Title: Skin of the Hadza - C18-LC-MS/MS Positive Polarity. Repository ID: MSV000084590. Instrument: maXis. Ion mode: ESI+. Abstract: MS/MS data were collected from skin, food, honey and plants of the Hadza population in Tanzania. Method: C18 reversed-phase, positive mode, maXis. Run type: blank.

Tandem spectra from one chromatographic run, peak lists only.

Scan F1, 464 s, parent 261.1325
       MZ intensity
-------------------
  109.069       242
  136.090       163
  146.034       142
  178.784        21
  184.106       100
  186.110       176
  188.071       155
  190.001       222
  196.075       201
  202.098       192
  208.967       138
  245.152       184
  261.131       999

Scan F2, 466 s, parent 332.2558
       MZ intensity
-------------------
   97.097       209
  149.060       167
  155.084       135
  246.093       218
  257.206       132
  272.178       196
  273.074       109
  285.123       170
  286.247       267
  287.148       141
  288.120       116
  292.248       167
  293.265       138
  295.199        71
  308.902        35
  313.278       151
  317.848       177
  330.242       116
  332.258       999

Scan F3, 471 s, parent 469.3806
       MZ intensity
-------------------
  106.949       180
  136.071       284
  183.208       268
  188.079       317
  189.067       207
  206.088       191
  218.964       240
  224.087       229
  228.095       251
  251.184       126
  251.809       311
  257.251       235
  270.780       213
  286.839       224
  287.175       317
  302.212       207
  324.211       213
  333.284       104
  365.085       218
  377.312       218
  386.184       273
  387.247       207
  392.216       317
  408.140       115
  424.377       251
  428.137       136
  443.263       175
  445.254        93
  452.401       268
  464.221       153
  466.327       207
  466.473       273
  467.194       197
  467.332       164
  467.424       251
  469.378       999

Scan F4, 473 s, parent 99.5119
       MZ intensity
-------------------
   86.971        41
   87.651        41
   89.498       471
   90.958       317
   94.942       203
   99.514       999

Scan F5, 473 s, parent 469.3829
       MZ intensity
-------------------
  104.970       701
  106.034        75
  107.969       611
  129.101       447
  188.024       745
  200.859       224
  221.147       507
  235.228       239
  249.109       403
  287.174       805
  293.249       731
  295.206       477
  296.889       403
  298.804       701
  313.208       760
  326.316       447
  327.164       552
  337.234       224
  350.338       492
  387.224       388
  397.177       865
  404.174       239
  404.785       283
  421.372       522
  440.405       805
  450.403       552
  452.262       597
  466.485       626
  467.177       939
  467.254       999
  467.289       477
  467.482       447

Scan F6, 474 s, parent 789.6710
       MZ intensity
-------------------
  141.162        50
  177.174        73
  182.894        68
  192.136        53
  217.091        65
  339.919        88
  340.293        77
  345.976        45
  360.326       444
  361.331       118
  362.030        65
  362.327        85
  399.272        65
  401.926        59
  402.868        65
  406.331       999
  407.331       171
  408.333        59
  409.439        56
  410.707        55
  413.981        52
  419.692        65
  427.228       103
  436.857        79
  507.230        67
  510.747        59
  534.857        52
  572.117        64
  583.918        79
  593.629        49
  606.780        49
  648.282        47
  678.264        50
  726.609        62
  729.312        47
  746.437        50

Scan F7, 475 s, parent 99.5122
       MZ intensity
-------------------
   97.005       999

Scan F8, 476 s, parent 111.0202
       MZ intensity
-------------------
   97.009       999
  100.016       427
  106.014       473

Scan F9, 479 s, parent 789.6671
       MZ intensity
-------------------
  132.990       230
  184.213       622
  187.101       446
  203.167       254
  239.898       407
  260.935       446
  263.233       230
  284.282       300
  286.136       292
  300.924       323
  311.132       430
  343.222       230
  347.019       569
  360.327       845
  362.336       292
  370.855       215
  382.298       230
  393.142       430
  406.328       999
  407.326       730
  430.328       223
  476.774       446
  482.378       223
  510.783       407
  515.218       330
  533.028       384
  538.777       400
  539.215       284
  558.799       261
  623.238       269
  624.141       261
  669.182       315
  698.992       246
  743.176       377
  758.353       307
  786.667       254

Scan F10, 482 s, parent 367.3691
       MZ intensity
-------------------
   80.947       517
   90.978       377
  109.100       307
  112.921       500
  114.092       438
  161.139       648
  169.104       473
  173.096       403
  180.183       324
  182.201       333
  184.149       193
  184.891       315
  210.222       587
  212.821       438
  236.932       324
  241.110       272
  247.887       464
  252.873       430
  254.104       482
  255.104       403
  268.240       394
  278.221       456
  278.247       272
  287.833       210
  291.179       403
  301.211       219
  307.144       202
  307.339       438
  319.240       254
  323.345       359
  324.351       228
  347.201       324
  350.186       421
  351.142       526
  365.352       719
  367.365       999

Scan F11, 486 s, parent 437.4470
       MZ intensity
-------------------
   96.923       381
  111.117       556
  122.032       453
  125.082       391
  155.064       433
  165.161       381
  239.156       474
  249.250       598
  251.994       381
  254.874       360
  268.259       505
  270.864       659
  309.276       402
  313.148       474
  343.295       340
  350.319       340
  351.153       381
  354.200       566
  372.204       381
  372.779       371
  375.344       484
  376.334       288
  379.926       443
  391.338       422
  393.346       453
  395.233       433
  399.319       536
  403.290       371
  406.322       422
  407.320       340
  407.361       391
  410.381       525
  422.396       402
  425.864       453
  435.353       422
  437.445       999

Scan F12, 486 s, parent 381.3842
       MZ intensity
-------------------
   83.017       294
  111.115       229
  123.113       370
  151.152       300
  156.999       329
  167.137       276
  184.165       282
  184.880       288
  185.013       247
  194.202       235
  198.182       306
  200.946       317
  209.070       335
  237.213       276
  238.216       259
  240.261       329
  241.004       194
  251.083       188
  254.291       276
  254.805       235
  266.102       282
  268.855       300
  323.323       317
  324.901       300
  328.776       335
  338.340       729
  347.296       200
  348.290       229
  353.239       259
  359.329       329
  361.957       276
  379.287       270
  379.380       329
  379.396       276
  379.408       359
  381.381       999

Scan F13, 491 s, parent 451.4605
       MZ intensity
-------------------
  116.099       289
  127.151       281
  141.143       264
  155.064       421
  162.994       173
  172.106       446
  184.886       462
  219.049       396
  226.889       239
  259.107       264
  268.308       371
  282.083       421
  309.174       198
  310.725        58
  362.362       347
  372.871       173
  376.334       223
  388.813       405
  404.340       363
  405.344       421
  407.328       339
  407.388       281
  413.261       413
  420.217       281
  422.306       264
  426.188       173
  433.339       107
  435.349       140
  441.318       355
  446.167       264
  449.179        66
  449.456       429
  451.464       999

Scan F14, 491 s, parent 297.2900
       MZ intensity
-------------------
   90.979       206
  103.077       105
  109.071        23
  111.115       206
  135.085       179
  159.974        55
  174.094       160
  184.113       348
  208.211       215
  210.022       247
  225.162       183
  228.897       238
  251.149       165
  256.158       225
  257.251       206
  258.256       206
  275.263       202
  275.966        92
  280.153       302
  295.292       197
  297.293       999

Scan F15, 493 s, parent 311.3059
       MZ intensity
-------------------
   81.033       485
   97.103       599
  100.915       323
  118.076       685
  126.029       495
  173.114       466
  181.045       590
  183.052       352
  196.208       457
  206.168        48
  230.138       666
  239.094       371
  241.223       352
  242.847       438
  245.201       314
  255.125       466
  255.211       542
  268.305       371
  270.275       266
  293.166       428
  294.287       342
  309.292       704
  311.307       999

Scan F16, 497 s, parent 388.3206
       MZ intensity
-------------------
  111.115        68
  119.094       132
  149.026       265
  155.056        88
  161.017       165
  167.042        44
  173.177       177
  184.888       249
  186.207       128
  195.165       177
  220.871       148
  229.858       160
  248.879       148
  276.816       165
  281.963        20
  304.115       152
  304.330       156
  306.178       225
  340.358       205
  342.318       377
  345.287       160
  347.144       177
  370.177       209
  386.179       108
  386.280       116
  388.317       999

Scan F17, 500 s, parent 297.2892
       MZ intensity
-------------------
  101.065       153
  135.119       264
  143.113       217
  152.042       233
  175.100       233
  184.896       518
  196.174       196
  206.879       169
  212.128       317
  224.077       206
  232.021       222
  233.899       185
  236.112       201
  237.109       132
  239.238       449
  241.019       201
  250.220       190
  256.075       333
  256.269       270
  256.916       217
  257.244       153
  258.240       148
  270.069       106
  274.100       174
  279.192       153
  295.297       322
  297.290       999

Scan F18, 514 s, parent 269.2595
       MZ intensity
-------------------
  112.878        32
  118.970       346
  122.938        32
  125.131       275
  135.001       243
  156.011       371
  160.148       275
  172.098       199
  186.085       397
  186.111       359
  196.166       307
  211.081       160
  211.124        64
  213.102        64
  220.939        32
  225.000        32
  225.750        32
  226.254       371
  237.896        83
  253.214       295
  269.261       999

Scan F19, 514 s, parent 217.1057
       MZ intensity
-------------------
   90.980       128
  119.072       189
  135.071       347
  145.971        30
  148.931       256
  186.848       189
  189.091       250
  189.124       274
  215.092       329
  217.104       999

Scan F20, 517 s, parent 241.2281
       MZ intensity
-------------------
   96.089       209
  113.137       254
  158.081       239
  167.057        19
  172.095        42
  180.099       228
  201.916       209
  205.189       304
  241.229       999

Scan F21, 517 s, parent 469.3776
       MZ intensity
-------------------
   85.102       401
  162.902       328
  184.888       277
  187.114       314
  191.026       328
  194.116       423
  197.977       335
  219.174       452
  239.026       350
  242.853       248
  243.942       190
  253.179       292
  275.151       219
  283.220       277
  285.160       306
  288.217       554
  298.985       270
  301.137       248
  301.790       262
  312.838       219
  326.889       314
  354.300       277
  355.218       284
  383.297       190
  387.125       379
  402.304       219
  403.277       343
  413.280       219
  426.319       292
  449.208       554
  466.394       241
  466.729       211
  467.433       219
  467.483       416
  467.803       292
  469.376       999

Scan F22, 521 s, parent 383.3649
       MZ intensity
-------------------
   97.099       189
   99.111       168
  123.115       139
  125.132       235
  138.124       150
  149.135       157
  150.137       250
  151.808       275
  152.136       168
  153.126       139
  164.158       171
  166.164       200
  177.163       157
  180.175       193
  181.155       200
  181.179       168
  184.888       150
  194.190       153
  195.190       175
  207.093       221
  212.202       153
  216.889       232
  220.027       153
  222.224       175
  226.219       139
  254.278       193
  303.307       321
  320.330       999
  321.334       335
  322.344       196
  338.340       425
  338.406       243
  339.342       143
  347.248       182
  349.285       150
  381.384       228

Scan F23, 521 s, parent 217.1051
       MZ intensity
-------------------
   80.948       146
   82.939       158
  104.061       161
  107.969        93
  109.006       111
  133.932       129
  154.987       143
  175.110       120
  194.011       102
  200.103       108
  217.107       999

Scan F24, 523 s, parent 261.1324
       MZ intensity
-------------------
  147.049       103
  179.953       160
  184.099       128
  186.112       132
  193.007       114
  202.136       139
  214.189        18
  218.105       160
  238.912       164
  256.913       164
  259.156       199
  261.131       999

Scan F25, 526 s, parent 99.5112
       MZ intensity
-------------------
   88.001       999

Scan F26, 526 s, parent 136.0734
       MZ intensity
-------------------
  109.077       175
  116.970       137
  117.956       226
  118.972       235
  122.897        21
  136.074       999

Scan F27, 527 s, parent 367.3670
       MZ intensity
-------------------
   95.089       424
   97.103       220
  101.063       269
  135.117       274
  141.098       220
  158.965       328
  162.046       252
  165.977       199
  190.905       231
  191.175       226
  197.078       274
  199.964       269
  199.985       258
  222.221       279
  228.218       274
  235.123       188
  241.214       177
  242.243       279
  250.097       188
  254.100       269
  263.271       301
  264.268       344
  269.250       204
  284.296       220
  301.203       258
  320.262       338
  323.297       252
  323.347       210
  332.245       193
  337.269       215
  349.307       290
  351.290       231
  365.141       215
  365.347       462
  365.711       183
  367.366       999

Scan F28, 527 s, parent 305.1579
       MZ intensity
-------------------
   85.075       217
   96.085       268
  207.125       354
  234.901       257
  238.079       263
  240.109        29
  249.136       325
  258.103       126
  260.863       160
  261.207       160
  276.151       240
  282.905       320
  303.142       171
  305.159       999

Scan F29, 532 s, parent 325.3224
       MZ intensity
-------------------
   90.979       480
  111.115        76
  112.111       300
  125.133       143
  129.103       238
  151.879        24
  182.192       247
  183.221       271
  188.029       133
  202.858       252
  212.107       162
  215.894       152
  216.883       176
  217.061       119
  226.129       157
  231.035        24
  235.129       238
  238.246       181
  241.130       209
  245.142       224
  251.757        43
  254.287       171
  261.897       185
  262.848       309
  265.246       176
  274.189       219
  281.149       171
  284.325       109
  284.815       128
  286.286       147
  308.301       419
  309.289       166
  323.162       166
  323.255       243
  323.301       181
  325.322       999

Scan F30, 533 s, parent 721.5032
       MZ intensity
-------------------
   99.046       493
  218.091       311
  221.226       335
  224.086       493
  242.008       372
  249.887       268
  266.857       256
  280.906       323
  295.920       305
  302.281       292
  303.201       268
  324.786       274
  339.326       286
  349.839       244
  351.264       335
  383.266       439
  390.799       311
  406.332       323
  419.186       286
  420.836       329
  440.203       323
  442.295       244
  471.699       299
  524.819       244
  575.778       329
  607.361       305
  656.898       244
  663.453       329
  678.500       280
  685.430       262
  705.819       250
  717.668       250
  719.494       548
  719.525       999
  719.827       292
  721.510       981

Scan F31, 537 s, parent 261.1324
       MZ intensity
-------------------
  126.100        63
  174.089        40
  176.109       103
  201.112        68
  201.132        44
  201.166        79
  203.908        69
  219.161        82
  261.132       999

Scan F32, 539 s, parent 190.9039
       MZ intensity
-------------------
  107.965       380
  130.090       467
  131.086       521
  135.090       999
  150.069       282
  173.112       293

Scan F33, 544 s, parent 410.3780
       MZ intensity
-------------------
  107.969        96
  115.131       100
  130.099       111
  133.002       130
  145.003       117
  183.042       106
  188.915       100
  197.196       135
  206.891       128
  208.177       135
  209.229       104
  210.190       106
  216.927       115
  224.208       119
  236.242        98
  237.196        96
  250.177       137
  266.249       106
  276.232       113
  336.337       143
  338.137       106
  339.354       122
  340.316        98
  341.119       135
  348.329       193
  349.322        98
  356.176       141
  358.306       113
  372.167       143
  376.317       324
  377.330       204
  392.366       100
  408.344       109
  408.379       126
  408.411       102
  410.374       999

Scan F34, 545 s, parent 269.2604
       MZ intensity
-------------------
   85.873        60
   97.072       407
  132.986       266
  134.043       233
  137.068       266
  138.953       206
  147.050        98
  172.096       369
  173.097       201
  176.062        27
  185.200       282
  186.110       271
  196.181       299
  196.200       163
  197.070       304
  208.098       288
  211.122       310
  225.032       206
  226.256       244
  253.126       233
  253.171       168
  263.321       331
  269.262       999

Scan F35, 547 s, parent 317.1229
       MZ intensity
-------------------
   80.951       519
  107.963       418
  166.096       426
  182.926       302
  184.079       503
  193.044       418
  200.155       271
  213.033       294
  220.090        39
  231.154       318
  232.065       302
  271.180       403
  315.123       403
  315.186       325
  317.120       999

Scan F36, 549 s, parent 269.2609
       MZ intensity
-------------------
  111.118       200
  123.116       353
  124.155       253
  135.004       217
  142.168       212
  148.930       311
  150.997       282
  181.175       317
  183.093       212
  193.135       129
  214.126       229
  226.259       235
  227.265       270
  239.218       341
  269.263       999

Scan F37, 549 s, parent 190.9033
       MZ intensity
-------------------
   93.071       414
  131.092       685
  149.083       999
  149.100       328
  149.928       585

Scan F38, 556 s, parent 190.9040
       MZ intensity
-------------------
   82.945       444
   87.045       652
  109.075       638
  110.103       791
  119.088       708
  131.085       485
  134.100       638
  135.969        69
  136.116       999
  148.086       763
  149.080       819
  162.092       763
  163.060       569
  164.078       832

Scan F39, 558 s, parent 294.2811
       MZ intensity
-------------------
   90.976       241
  109.102       306
  133.098       264
  155.052       253
  156.138       311
  158.964       864
  159.024       235
  172.093       141
  182.155       282
  195.155       347
  221.115       288
  226.954       993
  231.069       259
  235.152       341
  237.153       282
  238.002       229
  250.165        29
  252.112       188
  253.174       317
  259.239       123
  265.240       306
  265.247       212
  265.258       282
  272.061       100
  278.175       241
  279.151       288
  280.847       135
  292.259       153
  294.285       999

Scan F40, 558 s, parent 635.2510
       MZ intensity
-------------------
  154.125       247
  169.102       258
  177.114       236
  184.886       337
  200.955       342
  216.922       432
  226.980       241
  251.081       241
  282.282       281
  300.718       247
  312.836       258
  341.207       264
  343.127       230
  346.783       326
  347.120       241
  350.882       247
  355.778       270
  362.924       292
  363.852       230
  400.279       264
  406.325       275
  436.417       236
  491.187       258
  509.190       236
  522.188       236
  532.204       247
  540.237       365
  552.113       292
  564.222       236
  571.015       270
  590.785       348
  594.396       236
  615.604       421
  632.340       253
  633.676       247
  635.249       999
